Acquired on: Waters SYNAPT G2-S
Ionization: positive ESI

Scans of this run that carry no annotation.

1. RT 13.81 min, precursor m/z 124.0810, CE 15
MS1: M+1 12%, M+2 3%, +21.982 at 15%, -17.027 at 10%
# mass,Relative intensity
77.084,0.15
81.035,0.09
124.079,0.32
124.083,1.00

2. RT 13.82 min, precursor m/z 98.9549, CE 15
# mass,Relative intensity
63.421,0.79
71.843,0.54
97.357,1.00

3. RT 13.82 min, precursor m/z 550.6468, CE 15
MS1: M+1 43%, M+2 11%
# mass,Relative intensity
93.062,0.01
115.048,0.01
137.868,0.01
248.061,0.01
253.101,0.01
278.781,0.01
296.329,0.01
298.348,0.08
299.354,0.02
302.014,0.01
345.239,0.01
381.932,0.01
414.957,0.01
439.198,0.01
446.206,0.01
448.123,0.01
461.824,0.01
467.180,0.01
471.687,0.01
480.835,0.01
488.173,0.01
522.342,0.01
534.937,0.01
550.646,1.00

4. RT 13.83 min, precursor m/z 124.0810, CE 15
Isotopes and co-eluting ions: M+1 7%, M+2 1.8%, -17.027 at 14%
# mass,Relative intensity
59.890,1.00
108.033,0.69
124.080,0.58

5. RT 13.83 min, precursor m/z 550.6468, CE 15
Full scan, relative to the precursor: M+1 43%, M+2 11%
# mass,Relative intensity
110.101,0.01
138.122,0.01
229.805,0.01
253.256,0.01
258.023,0.01
281.841,0.01
294.934,0.01
298.349,0.11
316.766,0.01
321.171,0.01
371.171,0.01
388.195,0.01
396.656,0.01
406.953,0.01
443.691,0.01
506.316,0.01
520.939,0.01
523.364,0.01
530.636,0.01
543.324,0.01
550.646,1.00

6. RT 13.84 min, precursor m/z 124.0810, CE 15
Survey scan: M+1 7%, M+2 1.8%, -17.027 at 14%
# mass,Relative intensity
84.037,0.31
93.052,0.40
109.031,0.40
111.084,1.00

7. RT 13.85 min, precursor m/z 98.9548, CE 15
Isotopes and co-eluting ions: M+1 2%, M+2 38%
# mass,Relative intensity
59.235,1.00

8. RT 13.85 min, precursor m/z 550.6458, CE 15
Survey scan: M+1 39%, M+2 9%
# mass,Relative intensity
135.021,0.01
179.003,0.01
179.076,0.01
186.911,0.01
221.227,0.01
268.934,0.01
297.303,0.01
298.347,0.08
299.131,0.01
299.347,0.02
300.354,0.01
309.135,0.01
363.313,0.01
372.277,0.01
383.152,0.01
397.155,0.02
414.991,0.01
480.477,0.01
480.892,0.01
490.763,0.01
513.335,0.01
518.960,0.01
527.995,0.01
534.733,0.01
550.646,1.00

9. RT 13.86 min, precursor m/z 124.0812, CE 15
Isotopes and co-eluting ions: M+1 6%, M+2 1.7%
# mass,Relative intensity
84.037,0.12
87.592,0.07
110.068,0.44
124.081,1.00

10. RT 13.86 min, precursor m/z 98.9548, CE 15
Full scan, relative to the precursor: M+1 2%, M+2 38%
# mass,Relative intensity
63.025,1.00
83.162,0.79

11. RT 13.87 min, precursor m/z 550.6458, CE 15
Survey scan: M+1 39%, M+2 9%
# mass,Relative intensity
227.194,0.01
269.249,0.01
283.272,0.01
291.086,0.01
296.336,0.01
298.348,0.07
298.985,0.01
299.354,0.03
313.115,0.01
317.112,0.01
328.725,0.01
332.669,0.01
333.889,0.01
378.685,0.01
396.068,0.01
408.305,0.01
429.269,0.01
443.313,0.01
456.076,0.01
474.885,0.01
476.833,0.01
480.103,0.01
504.380,0.01
550.647,1.00

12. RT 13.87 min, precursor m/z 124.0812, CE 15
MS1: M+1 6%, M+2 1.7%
# mass,Relative intensity
95.809,0.24
111.065,1.00
124.080,0.92

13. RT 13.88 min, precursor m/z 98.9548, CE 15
# mass,Relative intensity
71.795,0.56
83.168,1.00
85.625,0.38
87.742,0.49

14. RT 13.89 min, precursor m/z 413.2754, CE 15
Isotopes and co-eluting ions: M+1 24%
# mass,Relative intensity
105.065,0.23
107.077,0.24
109.038,0.11
119.078,0.19
119.083,0.34
125.093,0.12
171.098,0.09
189.109,0.11
200.155,0.24
207.074,0.29
222.002,0.10
225.929,0.17
243.117,0.10
243.247,0.13
248.754,0.30
262.862,0.19
268.842,0.16
281.150,0.17
283.140,0.42
283.167,0.24
284.104,0.25
286.706,0.11
301.152,0.14
302.144,0.10
302.254,0.16
305.187,0.15
309.132,0.12
311.295,0.18
318.108,0.15
329.713,0.14
333.100,0.20
351.177,0.16
359.253,0.13
369.977,0.18
413.271,0.87
413.279,1.00

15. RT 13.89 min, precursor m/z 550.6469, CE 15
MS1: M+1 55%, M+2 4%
# mass,Relative intensity
85.093,0.01
123.000,0.01
195.115,0.01
245.117,0.01
251.048,0.01
296.295,0.01
298.349,0.11
299.349,0.02
358.826,0.01
367.072,0.01
368.935,0.01
391.440,0.01
417.050,0.01
418.437,0.01
419.336,0.01
423.078,0.01
423.865,0.01
425.261,0.01
434.163,0.01
437.792,0.01
455.184,0.01
471.212,0.01
473.893,0.01
478.175,0.01
487.828,0.01
495.663,0.01
506.866,0.01
515.355,0.01
526.582,0.01
536.928,0.01
537.463,0.01
547.945,0.01
550.646,1.00

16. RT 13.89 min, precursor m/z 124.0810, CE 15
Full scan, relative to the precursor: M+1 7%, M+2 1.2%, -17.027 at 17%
# mass,Relative intensity
98.089,1.00

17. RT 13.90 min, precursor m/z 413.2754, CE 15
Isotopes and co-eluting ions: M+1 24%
# mass,Relative intensity
87.001,0.12
95.078,0.05
105.934,0.08
107.055,0.10
107.080,0.05
116.941,0.08
119.083,0.05
121.095,0.08
126.976,0.15
144.072,0.06
145.099,0.05
149.064,0.07
159.096,0.06
162.112,0.06
184.989,0.11
189.014,0.15
195.140,0.08
209.818,0.13
215.174,0.08
227.173,0.09
233.128,0.35
247.240,0.09
255.180,0.07
277.052,0.12
283.258,0.06
297.278,0.08
301.137,0.07
326.964,0.07
349.278,0.05
357.278,0.07
357.323,0.06
360.176,0.09
371.738,0.05
374.797,0.07
399.262,0.06
413.273,1.00

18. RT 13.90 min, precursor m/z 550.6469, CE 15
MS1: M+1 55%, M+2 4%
# mass,Relative intensity
70.060,0.01
81.063,0.01
112.112,0.02
122.055,0.01
139.110,0.01
149.100,0.01
171.072,0.01
239.882,0.01
254.289,0.01
257.230,0.01
276.704,0.01
280.125,0.01
298.348,0.07
299.360,0.01
327.087,0.01
334.850,0.01
336.089,0.01
347.374,0.01
354.816,0.01
400.333,0.01
405.043,0.01
408.251,0.01
425.090,0.01
460.066,0.01
460.231,0.01
460.306,0.01
487.153,0.01
487.178,0.01
507.729,0.01
515.522,0.01
527.796,0.01
536.174,0.01
550.646,1.00

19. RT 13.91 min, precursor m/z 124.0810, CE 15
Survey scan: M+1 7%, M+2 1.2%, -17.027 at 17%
# mass,Relative intensity
123.047,0.53
124.083,1.00

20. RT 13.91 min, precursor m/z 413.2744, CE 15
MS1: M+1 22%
# mass,Relative intensity
68.023,0.28
77.031,0.20
97.069,0.36
99.942,0.41
103.094,0.19
117.099,0.29
127.020,0.23
134.077,0.21
136.962,0.19
137.818,0.16
168.957,0.20
169.101,0.22
189.770,0.22
204.039,0.46
218.263,0.20
226.833,0.18
227.138,0.18
240.864,0.16
245.743,0.18
301.139,0.20
310.893,0.18
320.090,0.20
321.097,0.20
322.202,0.16
327.972,0.18
334.786,0.20
342.123,0.31
348.712,0.16
354.384,0.25
360.024,0.16
364.869,0.22
378.136,0.17
388.819,0.21
406.279,0.19
413.272,0.71
413.280,1.00

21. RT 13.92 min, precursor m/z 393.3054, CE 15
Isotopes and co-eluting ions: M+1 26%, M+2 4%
# mass,Relative intensity
75.081,0.03
81.062,0.13
89.933,0.04
97.096,0.06
100.962,0.04
107.082,0.13
134.067,0.07
134.088,0.04
149.014,0.07
149.018,0.18
163.099,0.03
180.031,0.04
181.078,0.04
191.074,0.04
203.131,0.03
228.137,0.03
231.856,0.05
233.839,0.08
243.211,0.11
246.072,0.04
248.792,0.04
250.938,0.05
272.240,0.05
285.792,0.07
293.113,0.05
295.201,0.05
296.201,0.07
311.810,0.09
313.018,0.04
313.169,0.04
350.048,0.12
367.149,0.05
377.256,0.06
378.204,0.05
380.319,0.05
393.304,1.00

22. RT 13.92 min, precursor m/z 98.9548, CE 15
# mass,Relative intensity
70.192,1.00
94.373,0.29

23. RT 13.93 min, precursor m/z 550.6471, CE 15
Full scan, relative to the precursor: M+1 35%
# mass,Relative intensity
97.096,0.01
98.098,0.01
150.099,0.01
153.108,0.01
171.133,0.01
171.137,0.01
179.792,0.01
183.796,0.01
211.128,0.01
225.162,0.01
236.183,0.01
281.227,0.01
288.113,0.01
296.295,0.01
297.338,0.01
298.347,0.09
298.355,0.02
299.347,0.01
299.355,0.01
327.083,0.01
359.831,0.01
370.271,0.01
440.281,0.01
451.316,0.01
453.673,0.01
468.919,0.01
490.139,0.01
491.349,0.01
491.451,0.01
511.390,0.01
517.696,0.01
530.873,0.01
534.195,0.01
547.187,0.01
550.646,1.00

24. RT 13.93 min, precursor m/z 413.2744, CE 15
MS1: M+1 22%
# mass,Relative intensity
51.068,0.03
122.066,0.05
133.097,0.06
149.090,0.08
171.000,0.05
178.110,0.04
189.010,0.04
201.161,0.06
203.126,0.02
213.166,0.12
225.103,0.05
231.078,0.05
250.107,0.05
254.017,0.09
259.091,0.05
280.057,0.06
283.245,0.03
286.172,0.15
292.144,0.04
301.138,0.04
301.147,0.12
305.061,0.04
305.250,0.04
311.107,0.03
324.109,0.02
326.966,0.07
327.162,0.04
328.963,0.07
331.062,0.03
356.307,0.06
359.427,0.27
372.174,0.04
375.196,0.04
397.321,0.02
397.434,0.05
413.276,1.00

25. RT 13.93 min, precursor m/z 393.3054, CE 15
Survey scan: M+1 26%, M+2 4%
# mass,Relative intensity
70.058,0.02
115.936,0.01
117.066,0.01
127.047,0.01
147.061,0.04
149.015,0.04
150.025,0.05
151.029,0.04
153.099,0.02
153.854,0.01
157.977,0.01
165.066,0.02
175.090,0.02
183.876,0.02
192.773,0.05
196.101,0.02
223.142,0.03
225.113,0.03
237.215,0.10
238.061,0.02
242.884,0.02
249.821,0.02
260.990,0.03
267.063,0.01
270.077,0.01
281.176,0.02
302.714,0.02
320.796,0.01
325.221,0.04
367.252,0.04
393.306,1.00

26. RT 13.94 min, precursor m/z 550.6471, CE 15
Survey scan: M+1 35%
# mass,Relative intensity
115.072,0.01
148.864,0.01
165.158,0.02
166.960,0.01
177.071,0.01
180.997,0.01
194.001,0.01
195.122,0.01
200.198,0.01
200.863,0.01
268.012,0.01
285.095,0.02
294.090,0.01
298.350,0.10
299.349,0.01
300.143,0.02
325.219,0.01
330.159,0.01
333.113,0.01
334.153,0.01
334.796,0.01
341.860,0.01
345.677,0.02
368.852,0.01
375.143,0.02
391.087,0.01
392.946,0.01
438.277,0.01
444.119,0.01
470.257,0.01
498.287,0.01
507.571,0.01
543.447,0.01
550.646,1.00

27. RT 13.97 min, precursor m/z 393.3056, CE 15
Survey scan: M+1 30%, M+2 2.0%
# mass,Relative intensity
54.942,0.13
64.063,0.19
90.037,0.20
115.109,0.14
130.840,0.13
131.942,0.13
141.826,0.20
144.100,0.29
145.043,0.14
149.014,0.14
152.141,0.21
153.963,0.14
154.061,0.13
156.816,0.20
171.968,0.13
176.800,0.17
179.901,0.21
180.073,0.17
194.878,0.16
202.953,0.21
205.823,0.14
206.878,0.26
208.216,0.21
210.099,0.16
228.043,0.14
230.231,0.15
245.021,0.14
307.159,0.23
313.169,0.15
328.121,0.35
333.212,0.15
354.922,0.13
381.199,0.13
384.950,0.14
393.301,1.00
393.309,0.71

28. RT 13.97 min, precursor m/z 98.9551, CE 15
# mass,Relative intensity
59.733,1.00

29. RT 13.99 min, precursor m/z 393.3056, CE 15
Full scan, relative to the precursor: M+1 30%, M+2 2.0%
# mass,Relative intensity
55.055,0.03
79.048,0.03
98.052,0.12
98.955,0.08
112.068,0.06
133.097,0.05
134.067,0.07
150.021,0.08
161.852,0.04
190.076,0.03
191.004,0.03
192.079,0.03
209.094,0.03
219.820,0.03
221.118,0.04
230.031,0.08
237.034,0.03
240.024,0.05
241.157,0.04
254.730,0.06
271.145,0.03
274.942,0.05
279.146,0.04
281.176,0.04
292.793,0.02
292.945,0.02
295.974,0.03
311.179,0.07
322.063,0.05
323.153,0.03
340.105,0.06
352.215,0.03
353.228,0.06
358.331,0.03
381.754,0.03
393.304,1.00

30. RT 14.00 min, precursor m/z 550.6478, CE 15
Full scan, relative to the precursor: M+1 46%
# mass,Relative intensity
103.046,0.01
152.973,0.03
152.978,0.02
165.211,0.01
198.146,0.01
205.145,0.02
215.125,0.01
239.044,0.01
252.062,0.01
267.304,0.01
298.210,0.02
298.349,0.11
299.346,0.02
338.355,0.02
377.086,0.01
386.028,0.01
396.425,0.01
402.848,0.01
407.216,0.01
428.694,0.02
430.407,0.01
439.206,0.01
439.217,0.01
440.069,0.01
458.138,0.01
459.275,0.01
480.572,0.01
486.257,0.01
494.680,0.01
495.282,0.01
508.321,0.01
529.632,0.01
532.226,0.01
535.647,0.01
537.281,0.01
550.647,1.00

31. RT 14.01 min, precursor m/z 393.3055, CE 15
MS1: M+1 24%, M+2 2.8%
# mass,Relative intensity
95.079,0.12
107.082,0.14
108.076,0.09
121.021,0.06
149.017,0.09
150.021,0.17
155.061,0.07
158.099,0.07
178.990,0.09
183.928,0.13
187.097,0.09
206.040,0.08
223.140,0.06
225.121,0.08
226.110,0.24
237.074,0.10
250.143,0.11
268.808,0.12
279.106,0.07
281.155,0.14
281.167,0.10
281.177,0.11
281.737,0.14
308.998,0.06
309.306,0.07
334.178,0.14
335.165,0.20
335.749,0.09
338.881,0.07
346.036,0.16
349.241,0.14
355.110,0.09
370.739,0.13
373.075,0.11
384.419,0.12
393.308,1.00

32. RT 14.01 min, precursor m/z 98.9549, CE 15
# mass,Relative intensity
83.497,1.00

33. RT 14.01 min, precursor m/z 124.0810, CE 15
# mass,Relative intensity
59.036,1.00
80.044,0.36
84.938,0.20
94.056,0.33
96.073,0.30
98.065,0.36
109.072,0.68
124.079,0.41

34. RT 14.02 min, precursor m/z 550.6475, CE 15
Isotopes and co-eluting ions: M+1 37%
# mass,Relative intensity
109.093,0.01
143.078,0.01
148.020,0.01
149.103,0.02
227.205,0.01
239.050,0.01
255.168,0.01
255.232,0.01
289.169,0.02
291.075,0.01
298.354,0.04
299.354,0.02
307.069,0.01
317.182,0.01
331.198,0.01
408.951,0.01
410.178,0.02
410.743,0.01
417.253,0.01
422.018,0.01
422.118,0.01
444.168,0.01
448.213,0.01
458.414,0.01
463.134,0.01
464.398,0.02
478.131,0.01
489.433,0.01
494.490,0.01
495.286,0.01
501.304,0.01
503.195,0.01
503.706,0.02
510.348,0.01
533.180,0.01
550.647,1.00

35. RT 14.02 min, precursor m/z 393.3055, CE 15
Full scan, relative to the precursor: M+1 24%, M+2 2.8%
# mass,Relative intensity
83.078,0.04
89.037,0.05
98.967,0.16
99.927,0.05
110.069,0.07
110.969,0.05
115.050,0.04
117.065,0.04
123.076,0.07
134.092,0.05
156.979,0.03
171.006,0.03
179.982,0.03
208.926,0.03
209.930,0.03
223.075,0.03
235.155,0.03
237.926,0.02
237.935,0.03
239.111,0.02
240.903,0.04
256.050,0.04
266.286,0.09
269.125,0.02
274.163,0.04
309.127,0.02
315.165,0.04
350.127,0.03
352.166,0.03
353.304,0.03
355.880,0.04
368.406,0.02
383.327,0.04
393.304,1.00

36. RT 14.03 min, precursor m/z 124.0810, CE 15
# mass,Relative intensity
109.283,0.51
111.087,0.34
124.078,1.00

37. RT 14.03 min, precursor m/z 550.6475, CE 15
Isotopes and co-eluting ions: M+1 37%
# mass,Relative intensity
67.046,0.01
85.045,0.01
95.080,0.02
133.097,0.01
169.011,0.02
172.119,0.01
242.158,0.02
243.120,0.01
244.082,0.02
253.163,0.01
256.965,0.01
259.127,0.01
268.829,0.01
296.295,0.01
298.349,0.12
299.347,0.01
299.354,0.01
313.181,0.02
316.674,0.02
361.249,0.01
367.846,0.02
372.876,0.01
380.081,0.02
389.869,0.01
422.265,0.02
441.404,0.01
455.121,0.01
455.195,0.01
465.135,0.02
504.322,0.01
506.341,0.03
523.144,0.01
523.892,0.01
524.308,0.01
537.840,0.01
550.646,1.00

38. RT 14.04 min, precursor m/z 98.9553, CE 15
# mass,Relative intensity
52.796,0.58
53.142,1.00

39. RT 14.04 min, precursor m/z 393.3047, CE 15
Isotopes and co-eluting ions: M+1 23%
# mass,Relative intensity
63.033,0.05
81.063,0.04
91.047,0.11
99.075,0.06
120.075,0.05
121.059,0.07
122.064,0.09
127.957,0.07
133.014,0.08
133.099,0.07
134.091,0.05
138.122,0.05
149.071,0.05
155.033,0.07
168.992,0.07
186.075,0.05
190.129,0.06
223.174,0.04
225.157,0.05
267.079,0.07
270.145,0.10
294.092,0.09
297.054,0.08
301.093,0.07
307.111,0.07
308.928,0.17
310.803,0.05
311.131,0.07
349.206,0.07
351.165,0.06
352.363,0.06
354.051,0.04
359.171,0.04
381.255,0.04
391.034,0.13
393.306,1.00

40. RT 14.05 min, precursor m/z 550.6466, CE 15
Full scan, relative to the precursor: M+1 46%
# mass,Relative intensity
121.008,0.01
140.045,0.01
180.942,0.01
199.166,0.01
211.095,0.01
227.178,0.02
227.200,0.05
237.093,0.02
255.031,0.01
269.070,0.01
281.120,0.01
283.270,0.01
296.333,0.01
298.346,0.04
298.352,0.10
299.359,0.01
302.197,0.01
332.733,0.01
336.032,0.01
348.431,0.01
383.288,0.01
397.989,0.02
418.903,0.01
421.375,0.01
423.137,0.01
439.221,0.01
443.192,0.01
452.527,0.01
464.275,0.01
501.486,0.01
501.929,0.01
505.043,0.02
518.518,0.02
535.473,0.02
547.731,0.01
550.647,1.00
